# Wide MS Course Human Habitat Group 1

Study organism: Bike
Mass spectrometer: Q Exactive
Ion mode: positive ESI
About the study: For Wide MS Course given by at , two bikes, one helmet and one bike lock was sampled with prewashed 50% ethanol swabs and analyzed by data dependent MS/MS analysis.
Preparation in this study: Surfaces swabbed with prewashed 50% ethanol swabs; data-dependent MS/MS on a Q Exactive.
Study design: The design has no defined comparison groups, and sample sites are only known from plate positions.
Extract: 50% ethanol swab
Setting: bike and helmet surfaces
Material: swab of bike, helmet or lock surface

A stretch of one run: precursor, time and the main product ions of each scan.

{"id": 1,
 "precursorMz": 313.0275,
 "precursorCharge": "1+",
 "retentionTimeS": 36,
 "masses": [89.0611, 99.0455, 101.0610, 105.0350, 149.0596, 163.0277, 191.0250, 207.0573, 233.0769, 248.9035, 251.0800, 254.1431, 269.1599, 313.0266],
 "heights": [2005, 1100, 619, 1903, 9999, 1916, 1140, 2671, 4223, 1114, 4113, 1329, 2812, 7973]}

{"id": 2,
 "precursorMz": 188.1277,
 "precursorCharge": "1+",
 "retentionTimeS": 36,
 "masses": [81.0704, 86.0969, 87.0445, 95.0496, 99.0444, 100.0396, 101.0601, 111.0443, 115.0392, 125.0598, 128.0708, 129.0561, 130.0250, 188.1305],
 "heights": [5703, 6635, 9999, 6147, 8446, 5107, 7499, 4392, 6806, 4487, 5663, 5209, 4170, 6166]}

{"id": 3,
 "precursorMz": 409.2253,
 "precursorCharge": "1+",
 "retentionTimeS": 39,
 "masses": [89.0611, 133.0876, 136.0774, 166.0881, 167.0703, 168.0761, 211.0994, 212.1009, 239.1262, 239.1485, 240.1557, 284.2065, 285.2139, 409.2254],
 "heights": [1219, 1473, 1056, 368, 2231, 908, 1416, 707, 650, 9999, 1221, 7699, 365, 1317]}

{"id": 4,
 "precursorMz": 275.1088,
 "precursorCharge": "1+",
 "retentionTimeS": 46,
 "masses": [86.0977, 95.0503, 117.0669, 132.1036, 137.0614, 152.1087, 153.0929, 169.0883, 215.0889, 216.0940, 217.1042, 229.1222, 259.1151, 275.1097],
 "heights": [247, 111, 159, 243, 82, 105, 286, 278, 2092, 164, 526, 191, 367, 9999]}

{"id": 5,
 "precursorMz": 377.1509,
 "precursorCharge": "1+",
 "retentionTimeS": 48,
 "masses": [123.0452, 129.0538, 137.0598, 140.0484, 155.0702, 173.0820, 181.0513, 184.0578, 199.0599, 200.0662, 213.0865, 347.1485, 359.1480, 377.1513],
 "heights": [781, 1767, 2715, 2654, 4960, 588, 602, 9999, 6972, 689, 658, 1579, 2145, 8188]}

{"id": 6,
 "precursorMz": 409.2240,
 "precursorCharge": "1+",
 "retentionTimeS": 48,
 "masses": [89.0611, 133.0876, 136.0767, 167.0702, 177.1141, 211.0985, 239.1132, 239.1484, 240.1534, 283.1772, 284.1783, 284.2061, 285.2095, 409.2265],
 "heights": [1407, 1662, 289, 2080, 400, 431, 241, 9999, 1472, 236, 563, 8720, 1588, 390]}

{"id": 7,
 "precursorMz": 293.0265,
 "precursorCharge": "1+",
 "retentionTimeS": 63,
 "masses": [101.0609, 120.0823, 246.9942, 248.0014, 264.9660, 264.9787, 265.0050, 266.0081, 267.0073, 270.0104, 270.9750, 272.0437, 283.0157, 288.0208],
 "heights": [144, 312, 2427, 275, 353, 507, 9999, 1024, 406, 327, 547, 321, 1133, 844]}

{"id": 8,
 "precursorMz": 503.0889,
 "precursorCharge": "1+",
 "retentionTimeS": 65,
 "masses": [185.0118, 203.0225, 204.0292, 221.0331, 222.0385, 246.9965, 265.0096, 331.0698, 332.0755, 349.0857, 357.0355, 371.0833, 375.0419, 376.0500],
 "heights": [1760, 9999, 776, 5214, 254, 268, 556, 8188, 1362, 518, 305, 918, 1864, 310]}

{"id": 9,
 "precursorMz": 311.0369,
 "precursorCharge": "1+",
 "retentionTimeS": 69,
 "masses": [114.0914, 246.9943, 264.9658, 264.9782, 265.0050, 266.0128, 267.0069, 270.0103, 283.0157, 287.9872, 288.0258, 289.0271, 306.0366, 307.9695],
 "heights": [671, 2744, 363, 551, 9999, 892, 477, 1004, 931, 506, 1892, 335, 360, 294]}

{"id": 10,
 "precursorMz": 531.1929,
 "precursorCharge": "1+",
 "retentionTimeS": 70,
 "masses": [125.0975, 143.1078, 217.0755, 246.9984, 265.0052, 343.0547, 353.0731, 361.0674, 371.0405, 371.0831, 372.0867, 373.0888, 389.0935, 390.0984],
 "heights": [617, 402, 189, 659, 1535, 165, 793, 438, 517, 9999, 1864, 531, 4267, 818]}

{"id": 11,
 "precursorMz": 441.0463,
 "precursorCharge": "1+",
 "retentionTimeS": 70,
 "masses": [246.9942, 264.9784, 265.0050, 266.0081, 267.0059, 283.0151, 321.0456, 322.0524, 339.0572, 401.0009, 419.0134, 420.0245, 421.0199, 437.0321],
 "heights": [2492, 503, 9999, 751, 414, 870, 1284, 224, 792, 779, 3288, 492, 409, 399]}

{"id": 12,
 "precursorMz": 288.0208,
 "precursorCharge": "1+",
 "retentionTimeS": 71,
 "masses": [86.0970, 102.0563, 114.0927, 139.0408, 149.0977, 167.1088, 183.1041, 246.9944, 265.0050, 266.0082, 267.0063, 270.0142, 283.0161, 288.0208],
 "heights": [1672, 538, 1034, 581, 489, 647, 492, 3015, 9999, 1232, 627, 687, 971, 1985]}

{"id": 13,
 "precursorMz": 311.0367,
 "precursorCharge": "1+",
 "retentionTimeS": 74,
 "masses": [114.0916, 216.0540, 246.9944, 248.0019, 265.0050, 266.0082, 267.0025, 270.0101, 283.0152, 287.9883, 288.0205, 289.0280, 306.0369, 307.9691],
 "heights": [782, 423, 3022, 233, 9999, 1089, 347, 1091, 876, 482, 2279, 388, 418, 218]}

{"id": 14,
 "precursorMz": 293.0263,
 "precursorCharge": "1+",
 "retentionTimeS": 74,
 "masses": [120.0810, 136.0772, 181.0863, 228.9872, 246.9943, 247.9977, 265.0050, 266.0082, 267.0063, 270.0102, 270.9749, 272.0432, 283.0155, 288.0207],
 "heights": [413, 203, 270, 162, 2722, 278, 9999, 1005, 504, 390, 529, 236, 1005, 706]}

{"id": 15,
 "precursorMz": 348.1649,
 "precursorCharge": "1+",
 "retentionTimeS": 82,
 "masses": [85.0297, 86.0976, 97.0294, 119.0502, 120.0822, 127.0410, 145.0512, 151.0409, 151.0753, 152.0786, 169.0518, 169.0882, 182.8905, 207.1398],
 "heights": [1097, 539, 157, 245, 543, 524, 616, 595, 9999, 1099, 149, 659, 148, 148]}

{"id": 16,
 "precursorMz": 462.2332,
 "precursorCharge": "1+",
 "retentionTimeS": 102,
 "masses": [135.0822, 161.0959, 165.0933, 175.0753, 175.1143, 187.1145, 201.1302, 203.1068, 217.1222, 229.1261, 247.1326, 248.1358, 265.1432, 266.1464],
 "heights": [763, 540, 524, 917, 550, 721, 745, 1238, 809, 675, 3371, 597, 9999, 1897]}

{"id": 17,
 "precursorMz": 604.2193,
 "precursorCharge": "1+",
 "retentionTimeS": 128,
 "masses": [81.0348, 140.0468, 155.0702, 167.0701, 177.0545, 181.0493, 182.0527, 199.0600, 209.0806, 227.0908, 325.0909, 326.1007, 343.1017, 481.2601],
 "heights": [254, 285, 450, 1061, 693, 9999, 1113, 1003, 858, 710, 779, 162, 644, 493]}

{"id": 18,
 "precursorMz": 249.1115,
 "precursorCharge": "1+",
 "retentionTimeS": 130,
 "masses": [81.0706, 85.0661, 95.0497, 99.0445, 107.0497, 107.0859, 109.0654, 123.0809, 131.0855, 159.0806, 173.0981, 187.0753, 189.0908, 209.0782],
 "heights": [5246, 4837, 5229, 5465, 5482, 5309, 6184, 4803, 6932, 9999, 5309, 8888, 7039, 7591]}

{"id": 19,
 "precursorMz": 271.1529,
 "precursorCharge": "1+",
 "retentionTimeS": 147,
 "masses": [97.0652, 99.0444, 123.0805, 127.0753, 135.0804, 141.0909, 149.0961, 159.0802, 170.1537, 177.0909, 193.1251, 219.1050, 237.1167, 271.1562],
 "heights": [2524, 1738, 2010, 1600, 1737, 2102, 1570, 2064, 2732, 1577, 2654, 2318, 1944, 9999]}

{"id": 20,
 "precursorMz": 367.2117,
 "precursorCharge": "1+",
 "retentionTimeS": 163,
 "masses": [89.0602, 93.0702, 95.0495, 99.0444, 109.0652, 123.0806, 148.0504, 218.1286, 219.1324, 236.1391, 237.1422, 315.0851, 349.2019, 367.2096],
 "heights": [381, 248, 307, 565, 316, 297, 511, 4143, 358, 9999, 1109, 379, 518, 8451]}

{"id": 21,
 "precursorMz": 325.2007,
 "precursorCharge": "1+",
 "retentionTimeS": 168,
 "masses": [93.0704, 95.0495, 95.0859, 99.0444, 107.0858, 109.0651, 112.0759, 123.0806, 125.0962, 153.0908, 261.0416, 291.2000, 309.1793, 325.2039],
 "heights": [1299, 1703, 1456, 3108, 1727, 2035, 1710, 1907, 1661, 1311, 2676, 1240, 1662, 9999]}

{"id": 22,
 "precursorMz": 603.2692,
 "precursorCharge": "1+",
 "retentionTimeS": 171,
 "masses": [165.0908, 227.0584, 228.0617, 245.0694, 246.0728, 263.0800, 264.0834, 397.1548, 415.1636, 416.1669, 417.1674, 433.1738],
 "heights": [104, 1349, 139, 7450, 833, 5063, 562, 116, 9999, 2446, 349, 122]}

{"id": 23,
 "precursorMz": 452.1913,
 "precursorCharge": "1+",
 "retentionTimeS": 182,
 "masses": [85.0278, 89.0590, 97.0276, 103.0745, 127.0390, 133.0863, 145.0491, 213.0909, 214.0941, 237.0912, 255.1014, 256.1047, 257.1068, 273.1122],
 "heights": [696, 456, 225, 208, 217, 233, 182, 3867, 601, 188, 9999, 2199, 216, 282]}

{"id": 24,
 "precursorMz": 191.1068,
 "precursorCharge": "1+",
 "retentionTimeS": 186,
 "masses": [105.0702, 107.0858, 109.0650, 119.0857, 131.0855, 133.0648, 133.1011, 145.1010, 147.1167, 161.0597, 163.1116, 173.0984, 173.1348, 191.1093],
 "heights": [5209, 2334, 7753, 2345, 3235, 3820, 8691, 7719, 2964, 4611, 2012, 1929, 2846, 9999]}

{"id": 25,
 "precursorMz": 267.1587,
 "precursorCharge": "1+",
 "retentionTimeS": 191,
 "masses": [81.0704, 95.0859, 99.0444, 107.0858, 109.0650, 123.0805, 145.1010, 151.0752, 166.0623, 183.1015, 209.1202, 233.1533, 249.1483, 267.1614],
 "heights": [3186, 3552, 4191, 3164, 3254, 4465, 2907, 4304, 2854, 5488, 3188, 3120, 3955, 9999]}

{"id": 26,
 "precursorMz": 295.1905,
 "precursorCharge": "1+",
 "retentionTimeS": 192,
 "masses": [81.0704, 93.0703, 95.0860, 99.0444, 107.0858, 109.0651, 111.0807, 123.0805, 125.0962, 135.0803, 153.0908, 167.1064, 209.1203, 261.1165],
 "heights": [7113, 6190, 7194, 8138, 6310, 9999, 8187, 6554, 8388, 6239, 7894, 6690, 7964, 6174]}

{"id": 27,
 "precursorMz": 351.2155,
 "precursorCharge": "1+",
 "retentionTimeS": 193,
 "masses": [93.0703, 95.0860, 99.0444, 107.0859, 109.0652, 121.1014, 123.0808, 125.0977, 149.0959, 153.0930, 165.0909, 183.1040, 333.2116, 351.2204],
 "heights": [539, 574, 1001, 623, 997, 475, 597, 619, 534, 629, 473, 483, 470, 9999]}

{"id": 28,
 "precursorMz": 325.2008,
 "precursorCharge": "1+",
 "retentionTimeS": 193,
 "masses": [81.0704, 93.0704, 95.0495, 95.0860, 97.0652, 99.0445, 107.0858, 109.0651, 119.0871, 123.0806, 125.0962, 137.0596, 289.1844, 325.2040],
 "heights": [5268, 5952, 5654, 7284, 4804, 9999, 7060, 6650, 4489, 7006, 5981, 4985, 4763, 8388]}

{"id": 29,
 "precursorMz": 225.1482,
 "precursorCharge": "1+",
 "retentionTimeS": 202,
 "masses": [85.0653, 98.9845, 99.0444, 107.0858, 109.0650, 109.1014, 121.1013, 123.0806, 133.1011, 149.0960, 155.1065, 207.1376, 209.1532, 225.1518],
 "heights": [7187, 3603, 5195, 5751, 4262, 4834, 3691, 6035, 3601, 4148, 7743, 5405, 3728, 9999]}

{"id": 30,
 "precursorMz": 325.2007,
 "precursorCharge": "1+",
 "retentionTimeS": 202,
 "masses": [83.0496, 93.0703, 95.0859, 99.0444, 107.0858, 109.0650, 109.1014, 123.0805, 125.0961, 127.1133, 133.1028, 135.0804, 209.1566, 325.2053],
 "heights": [5117, 6327, 7226, 9999, 8070, 7201, 5859, 7460, 7343, 6493, 5854, 5351, 7031, 5082]}

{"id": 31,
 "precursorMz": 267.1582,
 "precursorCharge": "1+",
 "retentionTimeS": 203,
 "masses": [85.0661, 93.0713, 95.0861, 99.0444, 107.0858, 109.0651, 123.0806, 135.0804, 173.0959, 205.1254, 209.1170, 231.1376, 249.1480, 267.1622],
 "heights": [6039, 5209, 5092, 8583, 5546, 5273, 6171, 4553, 5185, 4826, 5146, 5131, 7114, 9999]}

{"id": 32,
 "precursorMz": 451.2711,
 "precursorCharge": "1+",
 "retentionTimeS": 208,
 "masses": [89.0602, 95.0497, 99.0443, 107.0859, 109.0651, 111.0806, 123.0804, 125.0961, 137.0599, 251.1245, 335.1831, 393.2246, 433.2615, 451.2700],
 "heights": [328, 411, 465, 583, 435, 363, 342, 579, 375, 349, 595, 542, 491, 9999]}

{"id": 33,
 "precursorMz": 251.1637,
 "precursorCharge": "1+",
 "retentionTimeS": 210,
 "masses": [81.0704, 93.0703, 95.0505, 95.0859, 99.0444, 107.0858, 109.1027, 123.0806, 133.1011, 147.1167, 151.1117, 175.1117, 247.0849, 251.1668],
 "heights": [3403, 6728, 3247, 3242, 3488, 5214, 3906, 4370, 6025, 4372, 4028, 3537, 4206, 9999]}

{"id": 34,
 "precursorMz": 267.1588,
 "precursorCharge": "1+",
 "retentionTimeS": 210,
 "masses": [81.0704, 85.0653, 93.0713, 95.0860, 99.0444, 107.0858, 109.0650, 121.1028, 123.0806, 231.1380, 233.1569, 249.1525, 251.1273, 267.1620],
 "heights": [5888, 5771, 5995, 6943, 9999, 6713, 5654, 7890, 5605, 7851, 6235, 8525, 5991, 8964]}

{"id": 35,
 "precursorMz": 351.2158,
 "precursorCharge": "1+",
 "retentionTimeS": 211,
 "masses": [93.0704, 95.0860, 99.0444, 107.0859, 109.0663, 109.1016, 121.1013, 123.0821, 165.0931, 183.1016, 209.1199, 293.1737, 333.2118, 351.2143],
 "heights": [707, 858, 990, 810, 697, 681, 702, 758, 693, 862, 868, 1249, 856, 9999]}

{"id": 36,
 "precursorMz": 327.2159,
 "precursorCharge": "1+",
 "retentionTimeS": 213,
 "masses": [81.0704, 93.0703, 95.0859, 98.0604, 98.9845, 99.0444, 107.0858, 109.0650, 125.0961, 127.1117, 155.1068, 163.1115, 249.1844, 291.2000],
 "heights": [5449, 5454, 7201, 4936, 6230, 6098, 9018, 5126, 5058, 6450, 5707, 9999, 6254, 5449]}

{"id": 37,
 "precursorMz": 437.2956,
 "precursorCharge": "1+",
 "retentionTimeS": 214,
 "masses": [81.0705, 89.0603, 95.0860, 99.0443, 107.0859, 109.0650, 119.0856, 123.0805, 125.0961, 151.0745, 217.1429, 254.2113, 419.2829, 437.2906],
 "heights": [240, 249, 317, 254, 356, 276, 231, 350, 413, 233, 229, 328, 420, 9999]}

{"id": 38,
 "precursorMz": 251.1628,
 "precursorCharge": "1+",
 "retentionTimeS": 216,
 "masses": [85.0653, 93.0703, 99.0444, 105.0702, 107.0858, 109.0650, 123.0805, 125.0961, 133.1011, 151.1116, 169.1221, 175.1115, 233.1530, 251.1617],
 "heights": [1133, 2575, 726, 857, 913, 848, 1512, 1360, 2491, 1870, 1420, 1163, 955, 9999]}

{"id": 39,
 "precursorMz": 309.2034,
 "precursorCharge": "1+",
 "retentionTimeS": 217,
 "masses": [93.0704, 99.0444, 107.0857, 109.0650, 109.1014, 121.1013, 123.0805, 125.0962, 127.0753, 127.1117, 137.0597, 163.1115, 209.1532, 291.2001],
 "heights": [4639, 9999, 5816, 5791, 4837, 5507, 7828, 6076, 5321, 4923, 5400, 5584, 5990, 6605]}

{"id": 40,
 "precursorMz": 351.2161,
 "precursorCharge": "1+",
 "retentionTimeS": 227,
 "masses": [93.0704, 95.0860, 99.0444, 101.0601, 107.0858, 109.1014, 123.0808, 125.0977, 149.0960, 183.1016, 209.1169, 317.1796, 333.2116, 351.2143],
 "heights": [992, 968, 1639, 819, 928, 801, 982, 1189, 787, 840, 1274, 890, 1123, 9999]}

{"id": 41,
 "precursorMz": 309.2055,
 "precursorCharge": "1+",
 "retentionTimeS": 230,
 "masses": [95.0869, 97.1016, 99.0444, 99.0807, 107.0858, 109.1014, 123.0805, 125.0962, 127.1118, 149.0979, 151.1117, 273.1891, 291.2002, 309.2093],
 "heights": [4072, 4011, 5654, 3921, 5434, 4855, 5707, 5029, 5732, 3635, 4338, 3916, 6279, 9999]}

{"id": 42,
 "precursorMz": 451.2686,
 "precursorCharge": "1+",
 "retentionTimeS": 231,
 "masses": [81.0704, 93.0712, 95.0506, 95.0859, 99.0445, 107.0858, 109.0663, 123.0819, 125.0961, 137.0595, 309.1659, 419.2407, 433.2585, 451.2677],
 "heights": [486, 505, 474, 572, 501, 623, 533, 479, 626, 588, 561, 480, 682, 9999]}

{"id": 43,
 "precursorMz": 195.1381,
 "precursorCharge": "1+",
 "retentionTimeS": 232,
 "masses": [79.0548, 81.0704, 85.0289, 89.0602, 91.0547, 93.0703, 95.0860, 107.0871, 133.1029, 135.1167, 149.1325, 151.1114, 159.1168, 195.1407],
 "heights": [3576, 9999, 5488, 3669, 3430, 7587, 4963, 4521, 4724, 4846, 3579, 3674, 3596, 5034]}

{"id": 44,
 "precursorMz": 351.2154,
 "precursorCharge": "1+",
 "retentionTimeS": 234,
 "masses": [81.0704, 93.0702, 95.0859, 97.1016, 99.0444, 107.0857, 109.0651, 109.1026, 119.0870, 121.1014, 123.0805, 125.0963, 204.1016, 351.2204],
 "heights": [1498, 1317, 1366, 1622, 1304, 1670, 1405, 1199, 1134, 1178, 1219, 1507, 1691, 9999]}

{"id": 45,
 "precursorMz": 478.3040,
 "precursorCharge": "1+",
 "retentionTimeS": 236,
 "masses": [81.0705, 83.0497, 93.0703, 95.0859, 99.0446, 101.0601, 107.0859, 109.0662, 121.1014, 125.0962, 149.0962, 153.0930, 227.1310, 443.2719],
 "heights": [5583, 9999, 5450, 6149, 7472, 6409, 9459, 6511, 6193, 9529, 5793, 5188, 6608, 6203]}

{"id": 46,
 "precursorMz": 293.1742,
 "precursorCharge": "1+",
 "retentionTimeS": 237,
 "masses": [81.0704, 93.0713, 95.0860, 99.0444, 105.0714, 107.0858, 109.1014, 119.0872, 121.1014, 123.0806, 140.0376, 149.0980, 275.1683, 293.1776],
 "heights": [4047, 3872, 4912, 5810, 3781, 6059, 3928, 4004, 3493, 4011, 4174, 4321, 3474, 9999]}

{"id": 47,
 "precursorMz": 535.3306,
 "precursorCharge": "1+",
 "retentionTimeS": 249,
 "masses": [95.0861, 99.0444, 101.0604, 107.0858, 123.0806, 125.0963, 137.0601, 153.0908, 187.0981, 227.1270, 355.2110, 419.2421, 477.2786, 535.3281],
 "heights": [702, 787, 753, 1207, 687, 1235, 699, 687, 819, 983, 695, 817, 797, 9999]}

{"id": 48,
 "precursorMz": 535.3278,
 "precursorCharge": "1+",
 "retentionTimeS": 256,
 "masses": [83.0869, 86.0971, 95.0869, 107.0869, 119.0871, 125.0977, 184.0733, 240.2320, 241.2392, 393.2329, 419.2401, 420.2422, 518.3347, 535.3268],
 "heights": [593, 693, 533, 604, 570, 919, 9999, 2057, 617, 539, 1382, 665, 515, 4848]}

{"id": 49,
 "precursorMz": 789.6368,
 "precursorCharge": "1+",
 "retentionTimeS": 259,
 "masses": [79.0554, 81.0348, 93.0707, 126.0527, 240.1973, 240.2319, 241.2351, 262.2135, 307.2716, 343.2955, 344.3047, 365.2772, 366.2829, 371.1548],
 "heights": [388, 319, 263, 528, 304, 9999, 2112, 756, 725, 1189, 285, 4011, 522, 402]}

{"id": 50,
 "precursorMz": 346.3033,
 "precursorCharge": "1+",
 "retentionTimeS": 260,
 "masses": [95.0860, 109.1015, 113.0599, 183.1742, 184.1777, 185.1805, 226.2163, 240.2319, 241.2119, 241.2353, 242.2148, 242.2382, 243.2408],
 "heights": [171, 153, 105, 123, 194, 149, 104, 3349, 291, 6054, 461, 9999, 1470]}

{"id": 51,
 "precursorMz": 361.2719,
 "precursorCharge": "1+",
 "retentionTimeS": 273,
 "masses": [81.0705, 95.0860, 107.0859, 109.0650, 109.1014, 121.1029, 125.0977, 133.1015, 140.0375, 167.0703, 226.1856, 226.1954, 226.2163, 227.2197],
 "heights": [408, 560, 384, 395, 454, 369, 355, 309, 1564, 428, 326, 532, 9999, 1996]}

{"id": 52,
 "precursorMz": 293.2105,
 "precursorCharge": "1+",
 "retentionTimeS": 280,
 "masses": [81.0704, 93.0703, 95.0860, 107.0858, 109.1015, 119.0856, 121.1013, 133.1011, 151.1116, 163.1136, 165.0909, 275.2047, 277.1842, 277.2207],
 "heights": [9106, 9257, 9999, 9423, 8051, 7997, 7948, 6772, 8407, 6152, 6899, 9862, 7035, 6113]}

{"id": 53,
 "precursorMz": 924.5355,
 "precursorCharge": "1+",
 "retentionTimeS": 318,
 "masses": [89.0602, 363.3105, 385.2920, 386.2953, 387.2985, 429.3181, 430.3216, 465.2486, 466.2516],
 "heights": [105, 102, 9999, 2168, 158, 1836, 472, 433, 132]}

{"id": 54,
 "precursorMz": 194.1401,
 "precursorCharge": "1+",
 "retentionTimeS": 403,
 "masses": [85.0765, 97.0765, 109.0763, 110.0715, 111.0919, 112.0873, 122.0714, 136.0868, 149.0822, 151.0996, 152.1181, 153.1154, 177.1131, 194.1428],
 "heights": [4206, 4382, 4043, 6777, 7162, 9682, 4231, 9569, 9999, 4851, 3842, 5161, 6552, 7958]}

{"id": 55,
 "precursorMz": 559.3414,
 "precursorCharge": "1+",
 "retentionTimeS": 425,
 "masses": [95.0506, 117.0920, 127.0228, 128.9245, 149.0983, 183.0864, 188.9793, 204.9541, 222.9645, 223.9710, 279.0270, 280.0352, 281.0280, 335.0892],
 "heights": [440, 346, 596, 534, 410, 375, 544, 745, 6928, 464, 9999, 1351, 631, 1914]}

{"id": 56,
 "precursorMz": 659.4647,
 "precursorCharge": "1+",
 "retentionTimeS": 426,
 "masses": [87.0454, 97.0659, 99.0815, 115.0769, 117.0924, 175.1348, 214.0991, 389.2582, 419.2547, 420.2650, 447.2963, 491.2863, 505.3402, 659.4639],
 "heights": [359, 193, 92, 348, 399, 225, 90, 85, 595, 234, 92, 331, 84, 9999]}

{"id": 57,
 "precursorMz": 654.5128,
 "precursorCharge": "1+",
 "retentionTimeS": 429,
 "masses": [117.0927, 177.1298, 191.1093, 233.1905, 295.1741, 349.2220, 433.2810, 451.2950, 563.4106, 564.4229, 581.4316, 619.4716, 620.4752, 637.4821],
 "heights": [882, 1277, 1070, 3374, 1416, 1232, 875, 937, 1891, 969, 1088, 9999, 5585, 1313]}

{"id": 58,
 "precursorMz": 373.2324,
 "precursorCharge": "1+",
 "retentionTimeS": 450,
 "masses": [87.0929, 88.0769, 90.9771, 114.8882, 285.8121, 327.1920, 327.2265, 328.2355, 373.2357],
 "heights": [507, 678, 7778, 412, 451, 1035, 9999, 2866, 3300]}

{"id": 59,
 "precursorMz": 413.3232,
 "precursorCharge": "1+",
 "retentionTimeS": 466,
 "masses": [80.9483, 82.9455, 90.9771, 158.9638, 165.1147, 184.8915, 207.1266, 216.9258, 218.9194, 226.9552, 277.9137, 301.1457, 317.0615, 374.1227],
 "heights": [1896, 2311, 9999, 3020, 650, 728, 742, 1156, 1433, 1219, 1088, 1106, 1199, 762]}

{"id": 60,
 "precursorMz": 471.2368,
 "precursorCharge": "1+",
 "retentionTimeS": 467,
 "masses": [80.9491, 82.9458, 85.1024, 89.0610, 90.9779, 133.0869, 142.9382, 158.9651, 184.8905, 195.1247, 293.0186, 344.1252, 391.3455, 471.2360],
 "heights": [958, 203, 189, 998, 1042, 636, 1589, 183, 318, 252, 148, 152, 193, 9999]}

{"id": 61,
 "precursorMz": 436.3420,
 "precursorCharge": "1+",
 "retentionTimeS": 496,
 "masses": [84.9606, 99.9431, 149.0233, 150.0280, 160.9110, 167.0360, 183.8280, 248.9032, 266.2324, 266.9163, 354.0757, 424.1320],
 "heights": [264, 257, 9999, 1072, 271, 1348, 302, 518, 283, 474, 303, 338]}

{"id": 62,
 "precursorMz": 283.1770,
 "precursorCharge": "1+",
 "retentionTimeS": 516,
 "masses": [89.0602, 99.0453, 107.0866, 133.0875, 229.8272, 231.9027, 239.1491, 265.1481],
 "heights": [9999, 854, 673, 3464, 549, 664, 4084, 612]}

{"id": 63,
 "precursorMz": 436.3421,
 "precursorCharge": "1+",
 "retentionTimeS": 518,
 "masses": [79.1297, 95.5950, 149.0252, 150.0285, 167.0335, 250.6097],
 "heights": [256, 329, 9999, 1231, 2051, 303]}

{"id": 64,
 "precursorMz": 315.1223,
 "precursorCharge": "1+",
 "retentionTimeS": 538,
 "masses": [102.0921, 105.0349, 149.0595, 150.0650, 232.9305, 250.9411],
 "heights": [124, 1443, 9999, 1206, 200, 152]}
